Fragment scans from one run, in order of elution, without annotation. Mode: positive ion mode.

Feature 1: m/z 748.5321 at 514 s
{"MZ": [184.0703, 731.5098, 361.2691, 605.5405, 732.5056, 185.0714, 746.5010, 746.6100, 177.1108, 459.2711, 606.5512, 745.4497, 273.2411, 387.2846], "relInt": [999, 143, 130, 90, 67, 53, 52, 50, 49, 47, 47, 44, 43, 41]}

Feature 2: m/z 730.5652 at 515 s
{"MZ": [184.0693, 133.0796, 177.1070, 339.2815, 149.0574, 89.0543, 730.5615, 227.1248, 283.2594, 417.2979, 392.2946, 163.0713, 283.1752, 351.2487], "relInt": [999, 639, 405, 235, 151, 149, 142, 129, 129, 126, 125, 121, 115, 105]}

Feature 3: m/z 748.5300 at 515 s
{"MZ": [184.0702, 731.4993, 361.2714, 746.6063, 185.0722, 732.5114, 745.4587, 746.5038, 746.4589, 117.0882, 387.2834, 133.0823, 203.1725, 745.5037], "relInt": [999, 287, 118, 109, 98, 83, 62, 59, 59, 50, 48, 48, 47, 47]}

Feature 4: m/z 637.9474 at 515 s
{"MZ": [325.1955, 337.1024, 115.0701, 175.1284, 326.2049, 338.1055, 635.4227, 289.2007, 311.1843, 233.1684, 185.1131, 447.2987, 445.2733, 117.0886], "relInt": [999, 868, 296, 215, 202, 185, 181, 170, 168, 156, 145, 107, 106, 100]}

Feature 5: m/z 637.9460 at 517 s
{"MZ": [325.1970, 337.1000, 115.0725, 133.0807, 338.1007, 635.4259, 117.0876, 326.1902, 387.2369, 185.1130, 233.1734, 291.2185, 157.1192, 636.4086], "relInt": [999, 745, 448, 164, 146, 128, 111, 108, 100, 100, 98, 93, 91, 81]}

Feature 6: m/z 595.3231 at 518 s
{"MZ": [262.9929, 180.9863, 234.9983, 244.9822, 319.0565, 198.9969, 237.0488, 152.9916, 263.9977, 162.9765, 219.0020, 449.1908, 375.1187, 291.0594], "relInt": [999, 609, 331, 255, 190, 167, 103, 97, 82, 80, 77, 77, 63, 59]}

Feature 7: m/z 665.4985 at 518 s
{"MZ": [117.0867, 175.1299, 325.1924, 233.1709, 365.1349, 291.2152, 157.1184, 505.3372, 186.1200, 484.4373, 115.0709, 662.4578, 563.3759, 621.4204], "relInt": [999, 846, 557, 516, 474, 318, 234, 205, 159, 151, 150, 144, 127, 127]}

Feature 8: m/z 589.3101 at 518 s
{"MZ": [589.3158, 209.0526, 397.2191, 143.0285, 265.1176, 379.2079, 323.1444, 533.2481, 245.0998, 189.0365, 227.0898, 380.2168, 171.0271, 295.1520], "relInt": [999, 680, 558, 393, 258, 252, 247, 228, 212, 198, 184, 173, 165, 159]}

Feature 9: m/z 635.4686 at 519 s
{"MZ": [337.1036, 325.1958, 395.2409, 633.2899, 115.0687, 633.4678, 133.0808, 149.0567, 249.1642, 185.1149, 447.2874, 633.4026, 261.1012, 231.1585], "relInt": [999, 462, 358, 325, 313, 306, 234, 201, 158, 142, 142, 139, 131, 130]}

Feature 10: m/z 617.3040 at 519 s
{"MZ": [617.3051, 315.0932, 269.1322, 389.1657, 561.2393, 259.0311, 331.0917, 179.0648, 615.4413, 275.0281, 167.0634, 543.2336, 333.1054, 487.1697], "relInt": [999, 580, 521, 254, 235, 234, 135, 134, 117, 115, 94, 94, 87, 87]}

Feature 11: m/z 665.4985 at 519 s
{"MZ": [175.1296, 233.1726, 117.0865, 365.1327, 325.1954, 291.2149, 186.1215, 447.2932, 663.4468, 349.2560, 115.0749, 389.2491, 157.1171, 465.3381], "relInt": [999, 859, 797, 612, 376, 346, 313, 251, 211, 201, 192, 183, 181, 181]}

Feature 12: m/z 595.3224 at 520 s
{"MZ": [180.9863, 262.9928, 99.0036, 198.9973, 237.0479, 152.9931, 319.0559, 133.0818, 593.3215, 244.9794, 173.0794, 283.2639, 162.9740, 409.1288], "relInt": [999, 495, 301, 204, 189, 144, 108, 98, 81, 74, 73, 72, 70, 69]}

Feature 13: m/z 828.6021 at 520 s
{"MZ": [309.2765, 310.2776, 828.6053, 133.0821, 184.0703, 589.3087, 177.1106, 89.0564, 826.5204, 335.2924, 261.1245, 515.2745, 327.1968, 483.3844], "relInt": [999, 250, 156, 93, 62, 59, 56, 40, 35, 34, 33, 31, 30, 29]}

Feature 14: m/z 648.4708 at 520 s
{"MZ": [337.1014, 648.4755, 117.0861, 133.0826, 338.1077, 281.1330, 215.1272, 233.1731, 209.1078, 645.3333, 189.1231, 646.3391, 337.2725, 115.0766], "relInt": [999, 366, 135, 117, 85, 83, 60, 50, 45, 43, 40, 35, 32, 31]}

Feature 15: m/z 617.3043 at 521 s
{"MZ": [617.3029, 315.0934, 269.1325, 389.1689, 259.0294, 275.0270, 561.2366, 179.0627, 331.0893, 543.2319, 333.1057, 487.1663, 177.0263, 515.2353], "relInt": [999, 487, 420, 240, 237, 188, 151, 143, 117, 98, 94, 92, 92, 76]}

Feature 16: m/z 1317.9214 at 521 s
{"MZ": [1317.9171, 1313.9811, 175.1301, 1314.9764, 117.0847, 1312.9547, 349.2506, 291.2135, 233.1707, 1315.6145, 1315.9807, 794.3607, 925.3807, 687.3985], "relInt": [999, 273, 215, 131, 125, 123, 122, 115, 98, 77, 68, 59, 57, 56]}

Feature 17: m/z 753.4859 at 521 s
{"MZ": [753.4852, 361.2693, 184.0681, 177.1066, 387.2863, 445.3060, 401.2886, 323.0884, 362.2750, 435.2090, 441.2737, 309.2773, 388.2891, 109.0958], "relInt": [999, 180, 124, 92, 81, 65, 63, 59, 57, 56, 51, 49, 48, 46]}

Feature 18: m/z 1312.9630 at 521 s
{"MZ": [1312.9574, 175.1300, 233.1706, 117.0868, 617.3163, 349.2540, 231.1557, 636.5391, 291.2225, 407.2954, 358.7010, 115.0694, 465.3616, 159.1364], "relInt": [999, 485, 371, 352, 148, 139, 111, 107, 106, 103, 100, 92, 91, 88]}

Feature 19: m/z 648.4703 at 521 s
{"MZ": [337.1024, 648.4756, 117.0853, 149.0550, 281.1346, 338.1073, 108.0849, 195.0934, 221.1114, 295.2250, 133.0818, 189.1565, 177.1100, 267.0436], "relInt": [999, 126, 85, 81, 70, 68, 62, 55, 54, 52, 40, 36, 34, 34]}

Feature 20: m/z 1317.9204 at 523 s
{"MZ": [1317.9171, 1313.9623, 1314.9719, 175.1274, 1312.9681, 291.2074, 184.0667, 1315.9761, 551.3109, 880.1802, 703.5615, 117.0904, 170.0999, 143.0828], "relInt": [999, 244, 240, 171, 168, 153, 147, 139, 118, 110, 109, 108, 94, 92]}

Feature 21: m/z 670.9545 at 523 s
{"MZ": [670.9540, 175.1285, 389.2484, 233.1694, 505.3349, 117.0872, 325.1953, 366.1363, 563.3738, 291.2113, 186.1208, 365.1299, 215.1409, 669.3563], "relInt": [999, 494, 403, 344, 326, 302, 243, 241, 239, 233, 227, 222, 216, 213]}

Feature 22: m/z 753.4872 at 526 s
{"MZ": [753.4864, 361.2715, 184.0700, 390.2780, 387.2857, 311.2906, 133.0809, 325.1997, 125.0884, 91.0487, 337.1128, 751.5283, 189.1125, 135.1202], "relInt": [999, 501, 382, 371, 233, 148, 138, 133, 111, 104, 98, 94, 93, 87]}

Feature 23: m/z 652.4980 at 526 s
{"MZ": [309.2758, 310.2801, 337.1027, 133.0819, 338.1064, 311.2816, 273.2570, 635.4622, 339.1068, 203.1785, 325.1958], "relInt": [999, 221, 170, 38, 32, 24, 12, 12, 12, 11, 10]}

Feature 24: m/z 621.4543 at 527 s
{"MZ": [203.1255, 175.1322, 619.4166, 117.0869, 195.1129, 309.2705, 87.0419, 411.3622, 115.0717, 233.1771, 149.0573, 251.1272, 157.1183, 333.2049], "relInt": [999, 803, 743, 732, 653, 618, 571, 558, 523, 509, 468, 444, 435, 430]}

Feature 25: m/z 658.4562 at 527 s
{"MZ": [658.4582, 643.4582, 656.4534, 115.0730, 107.0806, 141.1585, 376.2142, 655.4336, 487.3374, 345.2346, 157.0949, 310.2815, 311.2371, 329.1907], "relInt": [999, 38, 37, 34, 28, 27, 27, 27, 25, 24, 24, 24, 22, 22]}

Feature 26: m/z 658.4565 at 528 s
{"MZ": [658.4549, 133.0820, 311.2875, 177.1082, 175.1314, 643.4613, 115.0707, 655.4448, 116.0749, 99.0748, 331.2131, 359.2361, 261.1085, 345.1372], "relInt": [999, 41, 39, 32, 31, 31, 25, 24, 22, 19, 15, 14, 14, 14]}

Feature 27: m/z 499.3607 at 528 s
{"MZ": [499.3618, 497.3690, 261.1092, 211.9321, 107.0800, 185.0388, 383.3205, 163.0694, 315.1167, 109.0572, 105.0613, 478.3248, 253.1571, 333.2810], "relInt": [999, 154, 39, 35, 30, 26, 25, 24, 24, 23, 23, 23, 22, 22]}

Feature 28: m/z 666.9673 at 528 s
{"MZ": [115.0719, 665.4338, 365.1345, 325.1951, 117.0866, 309.2775, 389.2401, 175.1273, 233.1701, 116.0766, 366.1373, 447.2869, 387.2409, 664.4494], "relInt": [999, 982, 607, 437, 310, 169, 142, 138, 124, 120, 119, 113, 97, 92]}

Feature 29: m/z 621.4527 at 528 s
{"MZ": [309.2753, 619.4316, 117.0853, 157.1192, 177.1122, 409.1866, 349.2575, 203.1240, 87.0380, 175.1306, 317.1871, 233.1737, 175.0963, 89.0566], "relInt": [999, 815, 751, 721, 601, 534, 532, 504, 482, 415, 395, 380, 363, 350]}

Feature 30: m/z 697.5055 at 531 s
{"MZ": [309.2769, 310.2811, 117.0873, 175.1291, 233.1724, 133.0816, 679.4963, 291.2159, 423.1301, 679.4621, 505.3398, 447.2814, 186.1193, 335.2964], "relInt": [999, 257, 238, 214, 180, 163, 136, 94, 94, 84, 79, 75, 71, 66]}

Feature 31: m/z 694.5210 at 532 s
{"MZ": [309.2757, 233.1733, 175.1301, 117.0862, 349.2541, 310.2755, 291.2147, 465.3404, 679.4940, 157.1169, 389.2465, 407.2989, 691.4449, 133.0827], "relInt": [999, 566, 521, 427, 200, 176, 162, 137, 134, 116, 107, 103, 101, 97]}

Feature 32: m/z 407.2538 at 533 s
{"MZ": [164.9907, 136.9950, 183.0025, 118.9846, 283.2581, 165.9948, 137.9999, 146.9833, 109.0000, 284.2673, 193.0580, 221.0612, 227.1086, 249.2253], "relInt": [999, 657, 107, 89, 80, 55, 52, 49, 32, 28, 25, 24, 24, 24]}

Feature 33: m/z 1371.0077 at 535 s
{"MZ": [1371.0107, 233.1708, 175.1313, 117.0876, 176.1352, 349.2543, 115.0722, 291.2172, 310.2251, 773.5837, 251.1821, 309.2205, 581.4141, 466.3546], "relInt": [999, 523, 364, 320, 125, 117, 112, 108, 83, 79, 77, 70, 69, 68]}

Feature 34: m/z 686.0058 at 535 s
{"MZ": [175.1316, 117.0871, 233.1712, 234.1776, 115.0706, 349.0581, 157.1196, 159.1366, 291.2168, 297.2809, 177.1083, 261.2183, 349.2545, 221.1333], "relInt": [999, 782, 663, 404, 391, 326, 294, 268, 251, 247, 233, 232, 226, 209]}

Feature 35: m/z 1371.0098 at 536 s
{"MZ": [1371.0172, 233.1704, 175.1307, 117.0890, 349.2597, 291.2173, 524.3893, 407.2996, 231.1556, 157.1176, 234.1742, 389.2821, 523.3860, 1355.0026], "relInt": [999, 438, 325, 211, 155, 154, 116, 111, 108, 97, 95, 93, 86, 79]}

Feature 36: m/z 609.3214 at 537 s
{"MZ": [609.3240, 309.2770, 553.2582, 310.2805, 497.1998, 607.4298, 479.2565, 407.2108, 163.0687, 321.1234, 554.2614, 551.3270, 498.2067, 480.2520], "relInt": [999, 806, 304, 186, 104, 76, 55, 53, 52, 51, 46, 41, 40, 38]}

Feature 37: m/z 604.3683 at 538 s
{"MZ": [197.0036, 224.9996, 253.0687, 309.2780, 355.1304, 181.0088, 309.1339, 215.0141, 153.0141, 171.0260, 209.0768, 206.9910, 411.1978, 178.9922], "relInt": [999, 782, 634, 559, 556, 504, 501, 439, 424, 385, 361, 356, 322, 278]}

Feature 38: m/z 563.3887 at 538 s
{"MZ": [309.2767, 207.1329, 165.0856, 207.0935, 310.2791, 251.1221, 247.2430, 249.1434, 227.1268, 121.0973, 341.1944, 267.1525, 563.3882, 325.1948], "relInt": [999, 664, 180, 174, 164, 146, 107, 106, 93, 89, 87, 73, 73, 64]}

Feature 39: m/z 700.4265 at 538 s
{"MZ": [184.0702, 349.0524, 351.0666, 367.0628, 369.0783, 423.1288, 425.1418, 505.3346, 321.0595, 389.2472, 303.0470, 447.2894, 368.0653, 448.2958], "relInt": [999, 319, 296, 253, 172, 111, 102, 86, 85, 81, 62, 52, 42, 41]}

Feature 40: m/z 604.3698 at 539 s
{"MZ": [197.0049, 153.0160, 224.9989, 271.0047, 253.0678, 309.1317, 171.0261, 355.1332, 209.0803, 243.0070, 311.1502, 181.0120, 309.2740, 178.9957], "relInt": [999, 681, 652, 560, 554, 475, 470, 447, 430, 328, 274, 258, 247, 245]}

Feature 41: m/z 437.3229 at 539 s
{"MZ": [437.3214, 135.1093, 161.0945, 434.3775, 245.1768, 166.0877, 147.1160, 123.1519, 333.2431, 110.0951, 152.1478, 79.0657, 203.1093, 177.1047], "relInt": [999, 145, 113, 111, 101, 99, 93, 89, 89, 88, 88, 82, 78, 77]}

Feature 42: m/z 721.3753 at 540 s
{"MZ": [184.0694, 721.3740, 361.2719, 185.0762, 719.5284, 133.0782, 364.2600, 719.4556, 719.3605, 542.4863, 665.3221, 297.0241, 247.2026, 279.2611], "relInt": [999, 325, 110, 44, 34, 33, 31, 30, 30, 26, 26, 26, 24, 23]}

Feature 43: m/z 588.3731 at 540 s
{"MZ": [237.0007, 255.0112, 209.0057, 190.9944, 311.0747, 256.0149, 238.0049, 210.0086, 165.0156, 227.0147, 312.0801, 273.0233, 257.0195, 239.0088], "relInt": [999, 780, 491, 145, 132, 63, 61, 52, 49, 35, 31, 25, 19, 19]}

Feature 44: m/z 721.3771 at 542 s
{"MZ": [184.0703, 721.3764, 361.2744, 665.3064, 719.4666, 350.9752, 278.9831, 621.3206, 177.1086, 199.1296, 701.4940, 89.0549, 593.3311, 279.0500], "relInt": [999, 953, 149, 112, 93, 75, 74, 74, 73, 73, 65, 60, 58, 58]}

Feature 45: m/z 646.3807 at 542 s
{"MZ": [267.0112, 643.3879, 313.0166, 644.3892, 249.0011, 285.0224, 369.0787, 365.1319, 643.4745, 331.0281, 644.4755, 323.0774, 397.1424, 223.0237], "relInt": [999, 591, 542, 324, 286, 277, 172, 166, 150, 116, 115, 113, 100, 95]}

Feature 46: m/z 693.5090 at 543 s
{"MZ": [115.0701, 691.3666, 231.1551, 233.1724, 157.1191, 175.1261, 117.0854, 691.4590, 291.2127, 690.5149, 445.2637, 325.1955, 387.2255, 347.2325], "relInt": [999, 928, 390, 383, 380, 349, 318, 287, 261, 260, 241, 228, 205, 202]}

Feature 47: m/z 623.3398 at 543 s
{"MZ": [623.3427, 621.4041, 337.1046, 313.2337, 567.2706, 227.1178, 325.1942, 393.2019, 521.2757, 394.2059, 209.1109, 293.0195, 133.0847, 437.2175], "relInt": [999, 727, 198, 171, 160, 153, 140, 110, 94, 90, 87, 86, 78, 77]}

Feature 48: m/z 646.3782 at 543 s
{"MZ": [643.3875, 267.0097, 644.3898, 643.4683, 248.9979, 285.0258, 365.1360, 313.0155, 323.0729, 310.9999, 341.0839, 223.0253, 283.0023, 644.4688], "relInt": [999, 975, 489, 382, 300, 282, 276, 208, 202, 188, 169, 145, 143, 128]}

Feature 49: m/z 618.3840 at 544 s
{"MZ": [239.0135, 337.1013, 267.0826, 285.0214, 211.0221, 249.0691, 351.1424, 317.1698, 313.2319, 318.1721, 369.1525, 599.4282, 616.4199, 615.4579], "relInt": [999, 880, 636, 572, 532, 493, 445, 391, 362, 326, 287, 282, 272, 259]}

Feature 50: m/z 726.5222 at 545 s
{"MZ": [361.2719, 723.4817, 175.1292, 117.0866, 723.3904, 233.1697, 724.3945, 362.2767, 724.4808, 724.5149, 553.4295, 583.5043, 447.2938, 364.2627], "relInt": [999, 591, 509, 484, 440, 420, 320, 284, 277, 271, 241, 237, 229, 225]}

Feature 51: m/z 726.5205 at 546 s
{"MZ": [361.2703, 175.1296, 117.0870, 233.1727, 723.4739, 362.2752, 186.1190, 157.1182, 291.2158, 583.5036, 447.2938, 215.1590, 723.3967, 553.4257], "relInt": [999, 919, 811, 706, 547, 341, 329, 323, 318, 295, 280, 278, 267, 253]}

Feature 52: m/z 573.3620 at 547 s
{"MZ": [257.0264, 239.0140, 183.0239, 211.0190, 258.0316, 167.0287, 193.0097, 275.0386, 240.0198, 139.0352, 571.4117, 165.0159, 171.0252, 365.1377], "relInt": [999, 212, 194, 180, 104, 73, 66, 63, 55, 49, 49, 48, 44, 38]}

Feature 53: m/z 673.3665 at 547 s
{"MZ": [673.3661, 407.2008, 617.3059, 543.2319, 408.2090, 487.1632, 618.3063, 431.1121, 227.1232, 379.1968, 443.1868, 599.2991, 293.0237, 149.0525], "relInt": [999, 450, 138, 59, 57, 37, 36, 28, 25, 24, 21, 20, 20, 18]}

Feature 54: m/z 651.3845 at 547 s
{"MZ": [278.9873, 207.0038, 232.9820, 337.1021, 335.0536, 296.9979, 250.9930, 409.1246, 263.0651, 353.0576, 260.9768, 465.1883, 649.4215, 279.9916], "relInt": [999, 212, 189, 180, 125, 122, 96, 96, 72, 71, 68, 64, 51, 50]}

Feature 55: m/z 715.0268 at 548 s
{"MZ": [175.1304, 117.0872, 711.5358, 233.1714, 712.5464, 291.2138, 575.4975, 407.2960, 711.3995, 523.2420, 425.3048, 495.1815, 713.4708, 184.0710], "relInt": [999, 612, 543, 491, 349, 316, 251, 219, 174, 167, 162, 160, 150, 145]}

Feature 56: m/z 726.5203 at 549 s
{"MZ": [175.1294, 233.1709, 361.2709, 117.0874, 291.2136, 186.1196, 505.3336, 447.2903, 349.2567, 157.1175, 389.2494, 563.3760, 724.5370, 115.0716], "relInt": [999, 851, 673, 635, 442, 410, 362, 326, 322, 287, 287, 268, 262, 243]}

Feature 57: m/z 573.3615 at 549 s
{"MZ": [257.0275, 171.0253, 183.0257, 211.0197, 239.0152, 258.0284, 165.0154, 167.0298, 193.0052, 275.0373, 243.0134, 571.4169, 139.0334, 197.0013], "relInt": [999, 300, 274, 220, 132, 122, 121, 106, 105, 62, 47, 41, 40, 36]}

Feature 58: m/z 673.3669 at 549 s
{"MZ": [673.3679, 407.2011, 617.3055, 408.2061, 487.1689, 499.2426, 543.2302, 279.1175, 599.3026, 618.3060, 671.4969, 87.0382, 571.3107, 379.1331], "relInt": [999, 508, 92, 70, 59, 47, 47, 39, 37, 27, 24, 23, 22, 22]}

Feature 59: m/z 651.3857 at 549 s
{"MZ": [278.9868, 296.9983, 337.1026, 409.1205, 232.9819, 207.0032, 335.0517, 353.0579, 250.9947, 279.9945, 338.1107, 336.0446, 581.3217, 307.0533], "relInt": [999, 213, 198, 170, 148, 142, 105, 105, 102, 73, 62, 45, 41, 38]}

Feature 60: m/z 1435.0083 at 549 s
{"MZ": [1435.0040, 1431.0363, 1430.0663, 717.2181, 175.1313, 139.1070, 1432.0269, 252.1802, 1433.0413, 201.1102, 246.1145, 1432.9838, 1430.7991, 573.7877], "relInt": [999, 264, 172, 144, 112, 105, 103, 91, 91, 88, 81, 79, 76, 71]}

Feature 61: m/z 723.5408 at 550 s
{"MZ": [233.1719, 175.1294, 117.0870, 291.2162, 361.2692, 186.1197, 721.3758, 157.1181, 184.0703, 389.2509, 273.1827, 505.3371, 244.1620, 407.2968], "relInt": [999, 937, 663, 467, 425, 423, 386, 308, 299, 270, 262, 261, 248, 222]}

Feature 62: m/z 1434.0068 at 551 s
{"MZ": [1434.0193, 175.1282, 117.0859, 1429.0573, 1430.0430, 1431.0703, 233.1713, 407.3039, 1432.0774, 157.1167, 523.3827, 217.1838, 291.2229, 1415.0537], "relInt": [999, 168, 140, 133, 116, 95, 81, 76, 74, 72, 69, 61, 58, 57]}

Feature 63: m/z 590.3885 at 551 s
{"MZ": [257.0280, 209.0040, 255.0105, 237.0005, 537.2645, 239.0148, 211.0189, 190.9921, 258.0301, 265.0685, 227.0160, 165.0169, 210.0090, 238.0027], "relInt": [999, 709, 489, 456, 198, 151, 120, 118, 117, 108, 99, 83, 79, 75]}

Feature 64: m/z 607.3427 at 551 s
{"MZ": [607.3445, 605.3266, 551.2751, 549.2614, 553.2631, 178.9986, 477.2083, 605.4217, 552.2858, 143.0652, 178.0965, 249.1046, 224.0228, 213.1475], "relInt": [999, 299, 155, 116, 102, 86, 71, 69, 68, 66, 61, 57, 55, 48]}

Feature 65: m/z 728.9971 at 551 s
{"MZ": [728.9971, 389.2502, 233.1710, 175.1290, 117.0876, 447.2897, 505.3305, 186.1172, 291.2176, 621.4122, 563.3722, 726.0178, 726.5592, 506.3311], "relInt": [999, 309, 285, 252, 196, 186, 186, 184, 169, 160, 156, 146, 134, 118]}

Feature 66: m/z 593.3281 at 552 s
{"MZ": [257.0266, 593.3284, 537.2688, 211.0169, 239.0156, 539.2855, 258.0289, 463.1969, 538.2697, 183.0244, 199.1295, 591.3361, 165.0151, 240.0171], "relInt": [999, 998, 442, 240, 217, 211, 159, 124, 113, 103, 101, 97, 85, 82]}

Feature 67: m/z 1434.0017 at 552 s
{"MZ": [1434.0007, 1431.9963, 1431.0446, 1431.1157, 1432.0687, 233.1745, 175.1276, 1429.0305, 195.1463, 408.3018, 476.2899, 390.2740, 1430.0750, 423.1982], "relInt": [999, 238, 225, 202, 160, 154, 145, 141, 117, 108, 105, 101, 98, 97]}

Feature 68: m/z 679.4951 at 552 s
{"MZ": [365.1306, 337.1042, 309.2748, 677.3945, 233.1679, 261.1676, 203.1230, 199.1286, 175.1297, 510.4193, 229.1397, 676.3985, 200.1115, 349.2532], "relInt": [999, 743, 517, 491, 433, 345, 318, 309, 297, 271, 267, 233, 204, 200]}

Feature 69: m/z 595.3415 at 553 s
{"MZ": [595.3408, 593.3293, 199.1299, 539.2820, 537.2667, 481.1972, 465.2113, 538.2690, 139.1071, 593.4218, 483.2148, 540.2754, 391.2036, 286.1220], "relInt": [999, 393, 190, 188, 166, 137, 104, 98, 73, 71, 53, 52, 51, 46]}

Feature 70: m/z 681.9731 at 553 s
{"MZ": [679.4015, 680.4004, 337.1017, 117.0875, 157.1174, 365.1333, 271.0780, 203.1238, 285.0900, 215.0129, 261.1635, 175.1330, 457.2731, 193.1409], "relInt": [999, 576, 109, 94, 86, 84, 70, 57, 55, 53, 50, 48, 46, 44]}

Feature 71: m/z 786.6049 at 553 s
{"MZ": [184.0700, 786.6018, 185.0732, 783.5593, 166.0833, 133.0807, 221.1352, 309.2746, 177.1096, 784.5717, 782.5619, 233.2206, 149.0568, 605.5470], "relInt": [999, 130, 96, 70, 53, 52, 48, 48, 47, 38, 32, 30, 29, 28]}

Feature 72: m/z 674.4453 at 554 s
{"MZ": [305.0623, 323.0740, 407.2018, 379.1375, 277.0680, 279.1186, 435.1978, 380.1391, 251.1213, 295.0764, 306.0680, 249.0728, 223.0583, 278.0719], "relInt": [999, 810, 655, 604, 350, 337, 268, 260, 234, 162, 160, 132, 124, 121]}

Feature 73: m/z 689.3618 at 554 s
{"MZ": [689.3634, 479.2596, 687.4928, 497.2710, 687.4308, 498.2702, 633.2932, 215.0152, 101.0551, 480.2676, 187.0198, 197.0027, 321.1263, 379.1989], "relInt": [999, 475, 463, 396, 240, 170, 154, 153, 118, 101, 98, 67, 67, 64]}

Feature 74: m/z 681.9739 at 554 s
{"MZ": [679.4014, 680.4020, 401.2148, 271.0755, 289.0907, 337.1013, 327.1418, 457.2782, 203.1255, 233.1692, 299.1449, 87.0408, 281.1334, 365.1352], "relInt": [999, 441, 84, 73, 70, 62, 61, 51, 50, 48, 43, 39, 38, 38]}

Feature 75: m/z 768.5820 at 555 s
{"MZ": [184.0703, 709.5159, 768.5837, 710.5249, 175.1278, 221.1319, 149.1262, 146.9790, 309.2762, 262.9927, 766.5756, 283.2514, 729.4750, 185.0690], "relInt": [999, 290, 222, 162, 104, 103, 101, 98, 95, 93, 92, 92, 76, 69]}

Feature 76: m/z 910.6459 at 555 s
{"MZ": [309.2760, 215.1238, 910.6454, 177.1116, 293.2093, 280.2337, 437.2314, 283.2653, 169.1284, 347.2043, 107.0827, 426.2665, 489.2759, 133.0840], "relInt": [999, 497, 301, 179, 135, 124, 117, 103, 76, 75, 73, 73, 72, 71]}

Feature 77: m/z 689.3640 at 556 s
{"MZ": [689.3615, 479.2621, 687.4924, 497.2736, 197.0076, 423.1970, 633.2933, 480.2600, 233.0257, 184.0724, 498.2747, 401.2140, 687.4277, 233.0867], "relInt": [999, 606, 380, 259, 162, 160, 154, 129, 109, 97, 88, 54, 54, 51]}

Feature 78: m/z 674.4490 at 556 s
{"MZ": [379.1379, 305.0621, 323.0765, 380.1357, 277.0698, 351.1432, 435.1981, 671.4639, 205.0829, 407.2023, 279.1199, 509.2737, 333.1277, 408.2105], "relInt": [999, 713, 649, 480, 335, 324, 257, 235, 205, 201, 152, 146, 141, 141]}

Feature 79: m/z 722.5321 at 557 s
{"MZ": [361.2701, 184.0709, 364.2611, 115.0716, 720.5915, 583.5087, 117.0888, 185.1172, 362.2780, 175.1330, 233.1741, 465.3409, 157.1224, 563.3786], "relInt": [999, 785, 616, 427, 381, 355, 287, 275, 230, 200, 178, 151, 140, 116]}

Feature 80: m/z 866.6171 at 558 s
{"MZ": [309.2773, 215.1256, 866.6196, 310.2813, 864.6168, 184.0710, 335.2933, 197.1158, 163.0728, 863.5818, 293.2047, 189.1104, 427.2445, 567.4257], "relInt": [999, 478, 379, 345, 200, 168, 160, 150, 140, 139, 125, 122, 119, 119]}

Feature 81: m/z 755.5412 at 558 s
{"MZ": [117.0872, 184.0711, 175.1293, 233.1734, 115.0705, 755.5360, 215.1420, 447.2909, 349.2584, 291.2124, 186.1201, 176.1327, 483.3586, 563.3750], "relInt": [999, 962, 685, 485, 449, 387, 358, 333, 318, 292, 230, 225, 220, 219]}

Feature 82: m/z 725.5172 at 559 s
{"MZ": [361.2731, 364.2600, 115.0705, 362.2749, 723.4075, 723.4911, 117.0875, 233.1733, 214.1353, 722.3809, 185.1147, 175.1301, 157.0951, 445.2741], "relInt": [999, 525, 392, 360, 302, 243, 212, 187, 175, 166, 158, 150, 135, 132]}

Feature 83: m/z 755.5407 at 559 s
{"MZ": [233.1710, 175.1275, 184.0715, 117.0887, 753.5472, 186.1196, 447.2873, 291.2158, 215.1405, 407.3005, 273.1898, 621.4100, 753.4844, 752.5782], "relInt": [999, 859, 796, 544, 398, 322, 308, 291, 281, 249, 248, 244, 209, 207]}

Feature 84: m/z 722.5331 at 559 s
{"MZ": [361.2717, 184.0696, 720.5922, 115.0714, 364.2624, 583.5101, 177.1065, 584.5089, 185.0737, 175.1331, 233.1770, 191.1212, 362.2732, 156.0904], "relInt": [999, 739, 465, 350, 225, 169, 135, 135, 132, 123, 111, 110, 102, 92]}

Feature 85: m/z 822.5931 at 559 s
{"MZ": [309.2740, 215.1243, 184.0680, 820.6111, 791.0109, 310.2810, 133.0845, 177.1086, 311.2850, 819.5277, 637.4802, 819.4590, 353.2913, 820.4555], "relInt": [999, 700, 546, 184, 161, 154, 142, 133, 132, 125, 112, 106, 105, 102]}

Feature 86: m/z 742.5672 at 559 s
{"MZ": [184.0703, 311.2932, 312.2969, 260.2368, 177.1076, 601.5189, 683.5065, 133.0826, 602.5215, 261.2362, 605.5538, 740.5447, 243.2066, 117.0863], "relInt": [999, 665, 217, 131, 128, 103, 87, 78, 74, 70, 67, 66, 64, 60]}

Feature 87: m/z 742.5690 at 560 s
{"MZ": [184.0705, 311.2897, 243.2056, 260.2365, 601.5146, 542.4870, 312.2969, 742.5635, 740.5729, 605.5558, 133.0950, 262.2381, 89.0555, 309.2320], "relInt": [999, 787, 178, 170, 138, 107, 95, 84, 74, 72, 70, 67, 64, 61]}

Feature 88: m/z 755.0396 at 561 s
{"MZ": [175.1296, 233.1721, 117.0868, 291.2141, 186.1196, 389.2453, 755.0433, 447.2883, 505.3325, 621.4170, 563.3851, 407.2982, 234.1758, 425.3154], "relInt": [999, 709, 628, 496, 391, 320, 300, 247, 231, 197, 181, 168, 158, 152]}

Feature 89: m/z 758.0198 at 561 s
{"MZ": [758.0178, 184.0697, 175.1285, 244.1634, 186.1208, 505.3389, 389.2481, 755.5463, 722.5560, 447.2922, 679.4607, 233.1725, 560.5047, 117.0852], "relInt": [999, 474, 240, 189, 176, 172, 169, 166, 157, 148, 143, 134, 126, 125]}

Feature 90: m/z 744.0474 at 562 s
{"MZ": [184.0706, 601.5211, 233.1711, 175.1288, 606.5597, 605.5511, 291.2158, 349.2589, 742.5310, 722.5622, 312.3030, 603.5220, 605.5979, 311.2861], "relInt": [999, 162, 130, 124, 83, 82, 67, 62, 59, 51, 47, 44, 43, 38]}

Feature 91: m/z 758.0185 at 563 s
{"MZ": [758.0181, 184.0703, 186.1197, 447.2898, 389.2502, 755.5351, 233.1699, 273.1837, 215.1432, 117.0871, 505.3369, 175.1293, 244.1617, 621.4136], "relInt": [999, 639, 216, 210, 204, 196, 194, 185, 175, 174, 171, 160, 154, 144]}

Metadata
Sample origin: Homo sapiens
Mass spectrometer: maXis
Study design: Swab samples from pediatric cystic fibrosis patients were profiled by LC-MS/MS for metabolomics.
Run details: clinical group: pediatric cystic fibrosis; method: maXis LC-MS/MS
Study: Pediatric CF samples
